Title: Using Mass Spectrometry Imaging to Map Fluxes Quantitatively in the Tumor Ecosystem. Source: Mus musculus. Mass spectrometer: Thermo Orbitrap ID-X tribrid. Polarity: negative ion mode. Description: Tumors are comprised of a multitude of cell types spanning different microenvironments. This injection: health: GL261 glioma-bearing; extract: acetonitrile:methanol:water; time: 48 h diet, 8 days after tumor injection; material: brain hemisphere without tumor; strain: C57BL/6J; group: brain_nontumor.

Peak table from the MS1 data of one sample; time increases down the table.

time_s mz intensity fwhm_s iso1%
140 162.982 1.6e3 8 -
140 273.883 1.5e3 17 -
140 199.038 1.4e3 14 -
140 86.025 1.4e3 23 -
140 277.931 1.3e3 15 -
142 75.962 2.0e4 53 -
142 336.899 1.2e4 23 21
142 235.954 9.6e3 15 -
142 106.981 8.6e3 8 -
142 99.926 7.0e3 12 -
142 187.025 7.0e3 14 -
142 173.082 5.0e3 19 -
142 93.019 4.4e3 26 -
142 171.139 4.3e3 64 -
142 194.940 3.6e3 19 -
142 372.971 3.6e3 19 -
142 474.843 3.3e3 23 40
142 722.684 3.3e3 32 -
142 708.684 3.1e3 38 -
142 173.957 2.8e3 12 -
142 821.578 2.5e3 23 32
142 732.029 1.6e3 23 -
142 275.935 1.5e3 17 -
142 339.201 1.5e3 21 -
142 310.902 1.4e3 15 -
142 176.929 1.4e3 23 -
142 145.050 1.4e3 58 -
142 750.543 1.3e3 19 -
144 112.986 2.4e4 13 3
144 79.957 1.6e4 8 -
144 325.968 8.9e3 11 -
144 121.029 7.2e3 28 -
144 198.954 6.1e3 21 -
144 95.979 5.2e3 24 -
144 100.986 2.8e3 23 -
144 335.902 2.8e3 21 -
144 96.970 2.6e3 15 -
144 129.092 2.3e3 21 -
144 87.004 2.2e3 19 -
144 194.903 1.9e3 8 -
144 197.958 1.6e3 13 -
144 156.945 1.5e3 8 -
144 134.895 1.4e3 19 -
144 157.050 1.3e3 28 -
146 78.967 7.2e3 21 -
146 88.040 5.7e3 15 -
146 80.965 4.3e3 17 -
146 98.025 4.2e3 19 -
146 173.984 2.6e3 11 -
146 167.058 2.6e3 19 -
146 168.050 2.1e3 23 -
146 124.040 1.6e3 43 -
148 191.020 1.8e4 21 -
148 119.035 1.5e4 17 -
148 106.981 1.3e4 11 -
148 128.035 1.3e4 17 -
148 75.009 6.2e3 24 -
148 403.946 4.6e3 11 -
148 359.125 3.6e3 10 -
148 102.056 3.3e3 32 -
148 99.020 2.9e3 21 -
148 153.002 2.6e3 13 -
148 130.023 2.2e3 24 -
148 791.537 1.5e3 19 -
148 153.000 1.4e3 17 -
150 135.044 1.2e4 6 -
150 448.040 6.4e3 6 -
150 179.059 3.4e3 9 -
150 115.076 2.4e3 17 -
152 93.973 2.1e3 25 -
152 74.025 1.7e3 28 -
154 87.045 4.2e3 23 -
154 482.758 2.8e3 22 -
154 116.035 2.4e3 37 -
155 68.996 1.9e3 30 -
155 141.019 1.6e3 35 -
157 526.019 8.0e3 16 14
157 133.050 7.5e3 9 -
157 199.025 6.4e3 16 -
157 135.043 6.3e3 14 -
157 71.014 5.1e3 26 -
157 477.179 4.8e3 16 21
157 540.178 4.2e3 13 -
157 74.991 4.0e3 16 -
157 466.123 3.6e3 11 -
157 80.965 2.9e3 33 -
157 708.350 2.6e3 28 -
157 134.037 2.4e3 14 -
157 440.107 2.3e3 14 -
157 134.034 2.3e3 13 -
157 159.030 2.3e3 17 -
157 622.007 2.2e3 17 -
157 134.009 1.8e3 13 -
157 723.358 1.7e3 20 -
157 351.066 1.5e3 16 -
157 134.084 1.5e3 16 -
157 213.186 1.5e3 35 -
159 326.111 2.1e4 13 11
159 329.085 1.9e4 11 8
159 448.042 1.9e4 16 15
159 288.072 1.9e4 16 8
159 541.174 1.6e4 13 26
159 404.033 1.3e4 16 13
159 157.123 1.2e4 9 -
159 99.926 6.5e3 18 -
159 175.025 6.3e3 13 -
159 302.066 5.4e3 13 -
159 147.030 5.3e3 13 -
159 447.045 5.0e3 18 -
159 123.902 4.5e3 41 -
159 161.045 4.2e3 24 -
159 715.140 4.2e3 11 27
159 637.161 3.8e3 13 27
159 477.175 3.8e3 22 26
159 170.997 3.4e3 26 -
159 136.054 3.0e3 11 -
159 178.051 3.0e3 47 -
159 332.061 2.8e3 16 -
159 177.034 2.5e3 20 -
159 235.039 2.5e3 14 -
159 73.029 2.3e3 11 -
159 723.014 2.2e3 13 -
159 364.066 1.6e3 13 -
159 133.583 1.4e3 13 -
159 179.056 1.3e3 60 -
159 156.029 1.3e3 18 -
161 555.169 1.0e4 13 21
161 107.035 1.0e4 16 -
161 111.009 9.9e3 22 -
161 171.066 8.5e3 39 -
161 92.022 6.1e3 22 -
161 326.056 3.8e3 20 -
161 121.041 3.8e3 7 -
161 161.009 3.5e3 18 -
161 266.083 3.3e3 11 -
161 542.172 3.3e3 14 -
161 134.057 3.2e3 11 -
161 540.173 3.0e3 13 -
161 197.043 2.9e3 11 -
161 130.051 2.2e3 22 -
161 134.035 2.2e3 13 -
161 466.102 2.1e3 14 -
161 603.997 2.1e3 16 -
161 366.015 2.0e3 13 -
161 134.061 1.9e3 14 -
161 571.142 1.8e3 16 -
161 350.071 1.8e3 15 -
161 527.017 1.8e3 16 -
161 525.023 1.7e3 18 -
161 267.087 1.6e3 13 -
161 127.015 1.4e3 14 -
161 134.008 1.3e3 18 -
161 133.039 1.3e3 18 -
163 194.906 1.8e4 9 -
163 99.009 1.3e4 30 6
163 155.010 9.9e3 9 -
163 173.496 7.3e3 11 -
163 71.014 7.0e3 11 -
163 526.021 5.3e3 11 21
163 88.040 5.3e3 16 -
163 155.947 3.2e3 22 -
163 99.020 2.9e3 11 -
163 116.072 1.9e3 41 -
163 388.073 1.7e3 16 -
163 357.088 1.4e3 13 -
164 201.113 1.6e4 7 -
164 100.053 6.6e3 7 -
164 395.132 4.3e3 18 -
164 87.045 4.0e3 22 -
164 715.131 1.9e3 14 -
166 392.088 2.3e3 13 -
166 147.066 1.5e3 48 -
166 450.948 1.3e3 21 -
166 370.062 1.3e3 24 -
168 79.957 1.1e4 7 -
170 128.034 9.4e3 11 -
170 91.040 5.2e3 7 -
170 112.050 4.0e3 24 -
170 145.014 3.1e3 28 -
170 116.035 2.4e3 28 -
172 298.957 1.9e4 17 -
172 106.981 1.3e4 17 -
172 99.926 7.9e3 11 -
172 87.009 6.5e3 9 -
172 117.929 3.8e3 15 -
172 306.943 3.7e3 15 -
172 81.953 2.6e3 15 -
172 300.953 2.1e3 15 -
172 125.991 2.1e3 19 -
172 336.080 1.4e3 17 -
174 100.053 2.4e4 17 -
174 376.934 6.1e3 17 21
174 103.042 4.0e3 13 -
174 99.020 3.3e3 17 -
174 94.984 3.3e3 11 -
174 299.956 1.6e3 17 -
174 344.035 1.5e3 51 -
176 111.009 1.3e4 13 -
176 157.123 1.2e4 13 -
176 143.035 6.6e3 11 -
176 98.025 4.1e3 26 -
176 102.056 3.2e3 11 -
176 100.555 2.4e3 13 -
176 848.604 1.3e3 24 -
177 85.030 1.5e4 71 -
177 77.970 1.1e4 114 -
177 111.020 9.5e3 8 -
177 317.018 6.6e3 17 -
177 258.921 5.7e3 23 -
177 139.113 4.2e3 17 -
177 482.350 4.1e3 26 36
177 820.575 4.1e3 30 -
177 147.030 4.0e3 9 -
177 834.523 3.4e3 11 -
177 154.087 2.6e3 53 -
177 396.866 2.5e3 15 42
177 162.982 2.0e3 33 -
177 161.046 2.0e3 9 -
177 774.549 1.5e3 34 -
177 149.061 1.3e3 13 -
179 454.318 2.4e4 17 21
179 171.066 2.2e4 11 -
179 336.898 1.1e4 21 25
179 119.035 1.0e4 11 -
179 276.932 9.3e3 17 -
179 198.954 7.3e3 45 -
179 121.029 6.2e3 17 -
179 232.925 5.8e3 19 -
179 146.046 5.7e3 15 -
179 140.986 5.2e3 17 -
179 127.076 5.2e3 15 -
179 155.002 5.1e3 50 -
179 302.001 4.1e3 15 -
179 474.843 4.0e3 11 34
179 414.877 3.8e3 21 -
179 79.030 3.7e3 15 -
179 195.906 3.6e3 17 -
179 194.940 3.2e3 21 -
179 169.098 3.0e3 39 -
179 335.902 3.0e3 28 -
179 255.229 2.8e3 28 -
179 155.947 2.6e3 21 -
179 197.958 2.4e3 15 -
179 144.030 2.4e3 21 -
179 176.929 1.8e3 9 -
179 310.902 1.7e3 17 -
179 320.062 1.6e3 11 -
179 766.533 1.5e3 43 -
179 163.061 1.4e3 32 -
179 100.554 1.4e3 26 -
179 134.973 1.4e3 19 -
179 324.953 1.2e3 17 -
181 126.905 2.4e4 75 -
181 94.979 1.8e4 17 -
181 157.123 1.3e4 13 -
181 71.014 1.2e4 19 -
181 235.954 9.0e3 19 -
181 78.959 6.7e3 23 -
181 78.967 6.1e3 30 -
181 92.022 5.6e3 9 -
181 114.936 3.9e3 50 -
181 173.957 3.4e3 21 -
181 132.929 3.2e3 22 -
181 100.986 3.0e3 17 -
181 115.076 3.0e3 23 -
181 396.864 2.9e3 21 37
181 87.003 2.8e3 41 -
181 102.020 2.3e3 17 -
181 93.009 2.1e3 19 -
181 294.179 1.9e3 26 -
181 277.932 1.8e3 15 -
181 191.056 1.8e3 15 -
181 518.851 1.8e3 15 43
181 663.563 1.7e3 26 -
183 89.023 2.5e4 11 -
183 328.045 9.5e3 17 9
183 130.931 5.4e3 28 -
183 173.494 5.2e3 11 -
183 93.019 4.5e3 32 -
183 117.929 4.3e3 11 -
183 102.056 3.7e3 23 -
183 325.184 2.7e3 13 -
183 144.975 2.5e3 21 -
183 766.543 1.7e3 48 -
185 369.060 8.4e3 13 12
185 189.077 6.7e3 19 -
185 372.106 4.3e3 13 -
185 173.046 2.0e3 23 -
187 143.035 2.5e4 13 7
187 87.009 6.3e3 13 -
187 131.035 5.4e3 33 -
187 243.056 3.7e3 13 -
187 99.045 3.4e3 15 -
187 454.150 2.6e3 17 -
187 502.989 2.5e3 17 34
187 94.030 1.9e3 25 -
187 435.091 1.6e3 8 -
187 821.568 1.4e3 34 -
187 89.941 1.4e3 39 -
189 425.014 9.4e3 21 -
189 289.068 8.9e3 17 -
189 171.064 8.7e3 8 -
189 110.025 8.2e3 8 -
189 381.006 5.3e3 23 13
189 265.045 4.6e3 21 -
189 279.039 3.3e3 19 -
189 79.030 3.1e3 40 -
189 303.083 2.1e3 19 -
189 93.035 1.7e3 30 -
189 494.124 1.6e3 15 -
189 443.076 1.6e3 24 -
189 90.010 1.6e3 47 -
191 135.030 1.5e4 8 -
191 72.993 3.4e3 11 -
191 509.117 2.0e3 6 -
191 669.087 1.7e3 8 -
193 487.135 1.5e4 11 19
193 110.025 7.9e3 9 -
193 157.013 5.8e3 11 14
193 187.042 5.3e3 13 -
193 495.121 5.2e3 11 24
193 117.929 3.8e3 17 -
193 82.030 3.5e3 19 -
193 502.993 3.0e3 17 -
193 488.132 2.2e3 15 -
193 417.078 2.0e3 23 -
193 454.153 1.6e3 11 -
193 509.113 1.4e3 13 -
193 186.046 1.4e3 11 -
193 193.048 1.3e3 15 -
194 243.059 1.9e4 15 4
194 243.057 6.2e3 17 13
194 87.009 6.0e3 9 -
194 76.012 5.8e3 9 -
194 165.019 5.1e3 6 -
194 147.030 4.6e3 15 -
194 495.116 4.5e3 15 28
194 401.085 2.8e3 13 -
194 200.056 2.5e3 21 -
194 327.065 2.4e3 9 -
194 461.154 1.8e3 9 -
194 140.035 1.7e3 21 -
194 154.999 1.6e3 11 -
194 632.176 1.4e3 17 -
194 598.977 1.3e3 13 -
194 580.970 1.3e3 17 -
196 91.021 2.6e4 38 -
196 172.070 2.5e4 9 6
196 146.046 2.2e4 13 5
196 487.131 1.6e4 15 18
196 189.040 1.4e4 13 -
196 127.075 1.1e4 9 -
196 415.136 9.1e3 13 17
196 379.100 8.3e3 11 19
196 256.960 4.5e3 15 -
196 245.078 3.0e3 17 -
196 424.017 2.8e3 19 -
196 417.081 2.7e3 17 -
196 390.115 2.5e3 13 -
196 93.009 2.5e3 15 -
196 363.093 2.5e3 9 -
196 122.025 2.1e3 19 -
196 732.363 2.1e3 11 -
196 136.033 2.1e3 15 -
196 322.114 1.6e3 21 -
196 347.036 1.3e3 9 -
198 324.986 1.7e4 11 -
198 78.918 1.4e4 7 -
198 157.013 1.3e4 13 7
198 136.028 5.1e3 9 -
198 293.052 3.9e3 13 -
198 87.045 3.4e3 54 -
198 401.082 3.3e3 11 -
198 346.119 2.6e3 15 -
198 117.019 2.5e3 39 -
198 195.044 2.3e3 9 -
198 103.015 2.2e3 8 -
198 426.015 1.9e3 23 -
198 116.035 1.7e3 21 -
198 225.055 1.6e3 9 -
198 133.050 1.3e3 17 -
200 80.916 1.5e4 11 -
200 322.989 1.3e4 15 -
200 142.917 5.1e3 8 -
200 140.919 4.7e3 11 -
200 169.849 2.5e3 13 -
200 167.851 2.1e3 13 -
200 252.935 1.8e3 17 -
202 172.958 2.2e4 6 -
202 92.024 1.1e4 15 -
202 254.933 2.4e3 11 -
202 528.354 1.6e3 13 -
202 431.143 1.5e3 13 -
202 134.023 1.3e3 23 -
202 180.842 1.2e3 8 -
204 254.882 3.5e3 15 -
204 73.029 3.1e3 28 -
204 189.004 1.9e3 32 -
204 514.672 1.6e3 41 63
206 270.946 1.8e4 15 7
